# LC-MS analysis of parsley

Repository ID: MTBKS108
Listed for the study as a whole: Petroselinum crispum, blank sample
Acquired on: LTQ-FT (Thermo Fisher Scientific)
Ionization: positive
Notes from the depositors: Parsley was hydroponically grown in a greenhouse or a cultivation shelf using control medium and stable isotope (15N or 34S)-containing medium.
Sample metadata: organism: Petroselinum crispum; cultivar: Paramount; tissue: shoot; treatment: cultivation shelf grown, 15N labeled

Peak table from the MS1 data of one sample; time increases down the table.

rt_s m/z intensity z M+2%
836 329.157 6.6e4 1 -
836 417.210 6.5e4 - -
836 429.210 6.4e4 - -
836 633.172 6.3e4 1 -
836 815.251 6.2e4 1 -
836 577.146 6.2e4 - -
836 915.267 4.9e4 1 -
836 427.194 4.7e4 - -
836 753.178 4.0e4 1 -
836 385.147 3.8e4 - -
836 581.553 3.7e4 - -
836 613.860 3.6e4 - -
836 739.263 3.6e4 - -
836 469.168 3.4e4 - -
836 481.117 3.4e4 - -
836 425.092 3.3e4 - -
836 517.716 3.1e4 - -
836 649.969 3.1e4 - -
836 562.950 3.1e4 - -
836 962.238 3.1e4 - -
836 690.591 3.1e4 - -
836 552.476 3.0e4 - -
836 964.818 3.0e4 - -
836 930.264 2.9e4 - -
836 526.169 2.9e4 - -
836 843.092 2.8e4 - -
836 725.283 2.7e4 - -
836 614.737 2.5e4 - -
836 959.672 2.5e4 - -
836 613.174 2.5e4 - -
836 480.416 2.5e4 - -
836 648.169 2.5e4 - -
836 561.194 2.4e4 - -
836 618.144 2.4e4 - -
836 343.173 2.4e4 - -
836 763.262 2.4e4 - -
836 309.088 2.3e4 - -
836 959.255 2.3e4 - -
836 750.200 2.2e4 - -
836 265.082 2.2e4 - -
836 1124.103 2.1e4 - -
836 954.265 2.1e4 - -
836 560.320 2.0e4 - -
836 519.210 2.0e4 2 -
836 563.832 1.9e4 - -
836 502.253 1.9e4 - -
836 967.412 1.9e4 - -
836 479.117 1.9e4 - -
836 747.085 1.9e4 - -
836 419.108 1.9e4 - -
836 521.163 1.9e4 - -
836 741.251 1.9e4 - -
836 620.164 1.8e4 - -
836 349.116 1.8e4 - -
836 520.712 1.8e4 - -
836 736.627 1.8e4 - -
836 451.137 1.7e4 - -
836 381.022 1.7e4 - -
836 675.747 1.7e4 - -
836 409.245 1.7e4 - -
836 397.147 1.7e4 - -
836 789.242 1.6e4 - -
836 1122.350 1.6e4 - -
836 473.199 1.6e4 - -
836 562.070 1.6e4 - -
836 748.639 1.6e4 - -
836 310.576 1.5e4 - -
836 1049.324 1.5e4 - -
836 441.984 1.5e4 - -
836 480.490 1.5e4 - -
836 363.131 1.4e4 - -
837 355.173 8.8e4 1 -
837 339.142 8.4e4 1 -
837 391.136 8.2e4 - -
837 367.173 8.2e4 1 -
837 489.231 6.3e4 1 -
837 457.168 6.1e4 1 -
837 621.157 5.6e4 - -
837 415.194 5.5e4 1 -
837 739.198 4.3e4 1 -
837 501.231 3.8e4 1 -
837 343.137 3.7e4 - -
837 515.210 3.6e4 1 -
837 295.116 3.1e4 - -
837 680.232 2.7e4 - -
837 441.173 2.6e4 - -
837 613.848 2.6e4 - -
837 552.466 2.3e4 - -
837 1120.602 2.2e4 - -
837 1127.626 2.1e4 - -
837 473.135 2.1e4 - -
837 694.211 2.0e4 - -
837 465.173 1.9e4 - -
837 581.564 1.9e4 - -
837 673.218 1.9e4 - -
837 612.644 1.8e4 - -
837 480.407 1.7e4 - -
837 578.201 1.7e4 - -
837 526.177 1.7e4 - -
837 473.163 1.7e4 - -
837 677.018 1.7e4 - -
837 613.871 1.7e4 - -
837 552.485 1.6e4 - -
837 606.196 1.5e4 - -
837 789.227 1.4e4 - -
839 653.198 1.2e5 1 4
839 357.188 1.1e5 1 -
839 503.210 8.2e4 1 -
839 369.189 5.1e4 1 -
839 335.074 3.2e4 - -
839 549.187 2.3e4 - -
841 307.079 1.0e5 1 6
841 423.090 8.8e4 1 -
841 461.199 4.0e4 - -
841 259.120 2.3e4 - -
841 477.218 2.2e4 - -
843 277.068 3.4e4 - -
843 247.021 2.0e4 - -
850 237.060 4.7e4 - -
850 751.226 1.7e4 1 -
852 323.110 4.8e4 1 -
854 629.100 3.1e4 1 -
854 335.110 2.8e4 1 -
856 222.061 3.5e4 1 -
856 250.092 1.9e4 - -
856 592.208 1.7e4 1 -
858 237.060 1.1e5 1 -
858 601.069 6.5e4 1 3
858 462.980 2.7e4 1 -
858 805.095 2.0e4 1 -
861 564.176 2.1e4 1 -
868 467.048 2.7e4 1 -
870 247.058 5.1e4 - -
870 347.082 2.6e4 1 -
872 531.064 3.9e4 1 -
872 530.056 1.5e4 - -
874 397.043 6.2e4 1 3
874 263.016 1.8e4 - -
879 605.137 8.8e4 1 2
879 407.120 4.9e4 2 -
879 723.195 2.7e4 1 5
882 511.167 5.2e4 1 -
882 226.129 4.3e4 - -
882 455.153 4.0e4 1 6
882 340.109 3.5e4 2 -
882 407.138 2.0e4 2 -
882 436.170 2.0e4 - -
882 725.154 1.6e4 1 -
882 511.669 1.5e4 - -
884 230.990 7.4e4 - -
886 388.181 3.3e4 1 -
886 503.134 1.9e4 2 -
888 540.671 8.2e4 - -
888 226.129 5.4e4 1 -
891 589.069 1.2e5 1 -
891 601.138 3.1e4 1 -
891 573.107 2.7e4 1 -
891 588.062 1.7e4 - -
893 439.085 3.5e4 1 -
893 751.136 1.5e4 - -
893 599.147 1.4e4 2 -
897 617.114 4.8e4 1 -
897 307.079 4.1e4 1 -
900 437.973 1.0e5 1 9
900 456.052 2.2e4 - -
902 438.980 1.0e5 1 -
902 210.061 9.5e4 1 -
902 615.125 2.6e4 1 -
904 524.102 5.9e4 2 -
904 516.116 3.0e4 2 -
904 531.138 2.3e4 - -
904 647.054 1.9e4 1 -
906 409.019 9.6e4 1 3
906 428.089 2.4e4 - -
906 193.034 2.3e4 - -
906 645.080 2.0e4 1 -
906 418.156 1.7e4 - -
906 532.122 1.4e4 2 -
909 210.061 1.1e5 1 -
909 855.170 4.2e4 1 -
911 325.113 2.9e4 1 -
911 646.068 2.0e4 - -
918 226.129 6.5e4 - -
918 420.103 1.9e4 2 -
918 524.150 1.9e4 2 -
922 436.123 6.4e4 1 -
922 445.093 2.2e4 - -
927 291.084 1.8e4 - -
929 371.155 7.7e4 1 -
929 436.624 1.8e4 - -
932 425.087 1.6e4 1 -
937 532.184 1.6e4 2 -
939 226.129 8.2e4 - -
939 209.102 2.2e4 - -
941 547.206 1.5e4 2 -
946 340.109 7.9e4 1 2
946 533.223 1.6e4 2 -
946 428.182 1.4e4 2 -
949 511.167 5.5e4 - -
949 291.084 2.6e4 - -
949 441.155 2.3e4 1 60
949 439.179 2.2e4 1 -
949 540.218 1.7e4 2 -
951 455.153 4.4e4 1 5
951 436.170 3.5e4 2 -
951 461.161 2.1e4 1 -
954 470.108 2.2e4 1 -
956 511.669 1.6e4 - -
959 407.120 4.2e4 - -
966 604.130 1.5e4 - -
971 254.160 1.5e4 - -
974 605.137 1.0e5 - -
974 428.125 1.5e4 2 -
981 606.141 1.5e4 1 -
984 397.042 5.9e4 1 3
989 501.103 3.1e4 - -
992 531.064 5.0e4 1 4
997 530.056 1.5e4 - -
1012 247.058 2.9e4 - -
1042 247.058 2.0e4 - -
1087 428.125 1.5e4 - -
1098 358.170 6.9e4 1 -
1101 386.202 1.5e4 1 -
1112 523.214 9.2e4 1 2
1114 719.235 4.1e4 1 -
1140 471.219 7.9e4 1 1
1212 607.208 9.4e4 1 52
1212 624.234 1.6e4 1 -
1214 651.218 1.3e5 1 3
1214 353.055 1.1e5 1 -
1214 670.098 4.7e4 - -
1214 653.198 2.9e4 - -
1214 621.187 2.6e4 - -
1214 336.051 1.9e4 - -
1214 638.214 1.9e4 1 -
1214 352.059 1.8e4 - -
1216 607.193 4.4e4 1 -
1216 515.109 2.4e4 1 -
1216 503.109 1.8e4 - -
1218 438.980 8.1e4 1 7
1218 631.007 6.0e4 1 -
1218 423.017 1.8e4 - -
1218 222.061 1.5e4 - -
1220 437.972 8.1e4 1 8
1220 409.019 4.8e4 1 -
1220 325.126 2.8e4 1 -
1220 230.990 1.7e4 - -
1223 647.074 6.3e4 1 7
1225 455.048 3.5e4 1 4
1225 778.108 1.8e4 1 14
1228 571.127 3.5e4 1 -
1228 587.090 1.8e4 1 6
1228 663.142 1.5e4 1 5
1230 523.215 1.7e4 1 -
1233 256.139 1.4e4 - -
1235 371.204 3.4e4 1 -
1235 477.218 3.0e4 1 -
1235 277.068 1.7e4 1 -
1241 473.235 9.3e4 1 1
1246 386.202 3.3e4 1 -
1252 310.074 6.6e4 - -
1252 619.141 4.1e4 1 6
1252 480.143 4.0e4 1 -
1252 309.576 1.6e4 - -
1260 324.207 1.6e4 - -
1263 226.129 1.5e4 - -
1270 209.102 2.8e4 - -
1273 402.161 8.7e4 1 -
1273 423.091 4.9e4 1 -
1273 742.299 1.9e4 1 -
1273 340.611 1.4e4 - -
1275 441.155 9.6e4 1 -
1275 445.158 5.1e4 - -
1278 339.142 2.3e4 1 -
1278 341.194 2.3e4 1 -
1280 340.109 1.0e5 1 2
1280 436.171 9.6e4 2 -
1280 443.653 8.9e4 - -
1280 231.084 1.7e4 1 -
1280 669.257 1.6e4 1 -
1282 439.179 1.3e5 - -
1282 533.223 1.2e5 1 -
1282 540.218 8.3e4 2 -
1282 547.207 5.5e4 - -
1282 461.162 5.0e4 1 -
1282 254.160 4.6e4 - -
1282 286.150 4.4e4 1 -
1282 649.250 2.6e4 1 6
1282 417.189 2.1e4 1 -
1284 325.113 9.1e4 1 -
1284 455.153 9.1e4 1 5
1284 209.102 6.2e4 1 -
1284 678.204 3.7e4 1 -
1284 443.159 3.0e4 - -
1287 548.189 2.6e4 2 -
1287 444.147 1.7e4 1 -
1289 614.225 1.7e4 - -
1291 533.726 4.9e4 - -
1291 532.230 1.9e4 - -
1293 509.674 1.4e4 - -
1298 602.151 3.1e4 1 -
1298 502.192 1.6e4 2 -
1298 363.126 1.6e4 1 -
1298 409.111 1.5e4 1 -
1301 573.198 1.7e4 1 9
1301 576.199 1.6e4 2 -
1301 517.122 1.4e4 1 -
1304 406.130 2.3e4 - -
1328 324.207 1.6e4 - -
1343 324.207 1.6e4 - -
1346 567.145 1.6e4 1 5
1373 386.202 5.9e4 1 1
1373 324.207 1.5e4 - -
1379 719.236 1.2e5 1 4
1379 703.263 3.3e4 1 -
1379 513.090 2.8e4 1 -
1379 538.173 1.8e4 2 -
1382 698.306 1.1e5 1 4
1382 734.192 1.7e4 - -
1384 359.174 3.2e4 - -
1387 391.137 3.4e4 1 16
1387 324.207 1.6e4 - -
1390 388.181 1.0e5 1 1
1390 409.111 6.7e4 1 5
1390 728.318 3.8e4 1 4
1390 503.247 3.5e4 1 -
1390 749.248 2.0e4 1 -
1393 623.276 1.9e4 1 -
1398 385.171 3.5e4 1 -
1398 610.292 1.9e4 1 -
1400 631.221 3.2e4 1 3
1400 291.084 2.2e4 1 5
1400 270.155 2.1e4 1 -
1400 253.128 1.9e4 1 -
1400 615.247 1.9e4 1 -
1400 646.177 1.6e4 1 -
1403 385.220 1.2e5 1 1
1406 472.239 1.8e4 1 4
1408 465.173 1.8e4 1 -
1411 383.204 4.9e4 1 8
1424 623.275 4.8e4 1 3
1427 409.110 1.1e5 1 4
1427 758.328 6.7e4 1 4
1427 779.257 5.1e4 1 4
1427 416.213 2.7e4 1 -
1427 794.213 2.1e4 1 -
1427 763.284 1.6e4 1 -
1438 421.183 7.7e4 1 -
1441 183.078 1.6e4 - -
1444 523.214 8.0e4 1 2
1461 503.246 1.7e4 1 -
1461 439.121 1.6e4 1 -
1469 473.235 9.6e4 1 1
1469 383.204 2.0e4 1 -
1478 315.149 2.5e4 1 -
1483 349.108 1.9e4 1 61
1486 649.218 7.8e4 1 3
1486 544.115 3.1e4 - -
1486 666.245 2.6e4 - -
1489 485.095 4.8e4 1 4
1489 388.182 2.9e4 1 -
1489 689.248 1.9e4 1 -
1489 409.112 1.4e4 - -
1494 517.277 6.3e4 1 -
1494 473.237 4.9e4 - -
1494 503.199 2.2e4 1 -
1494 259.082 2.1e4 1 -
1497 490.215 1.3e5 1 -
1497 605.232 1.1e5 1 -
1497 295.103 1.1e5 1 -
1497 1048.384 9.8e4 2 -
1497 1074.337 6.2e4 1 8
1497 877.813 5.2e4 - -
1497 368.105 5.0e4 1 -
1497 700.258 4.8e4 2 -
1497 427.146 4.6e4 1 -
1497 737.275 4.3e4 1 -
1497 705.243 4.2e4 1 20
1497 363.127 3.8e4 1 -
1497 622.259 3.7e4 - -
1497 341.145 3.2e4 1 -
1497 1045.383 2.9e4 1 17
1497 870.328 2.5e4 2 -
1497 530.189 2.0e4 1 -
1497 830.356 2.0e4 - -
1497 549.242 1.9e4 1 -
1497 1047.883 1.9e4 - -
1497 511.145 1.6e4 - -
1497 397.136 1.6e4 - -
1497 962.399 1.5e4 - -
1497 707.742 1.5e4 - -
1499 703.266 1.2e5 1 3
1499 507.222 5.4e4 1 -
1499 725.250 2.5e4 1 -
1499 385.172 2.1e4 1 -
1499 698.285 1.9e4 1 7
1502 663.201 4.0e4 1 -
1502 680.227 2.5e4 1 -
1504 394.057 3.5e4 - -
1504 441.070 1.6e4 1 -
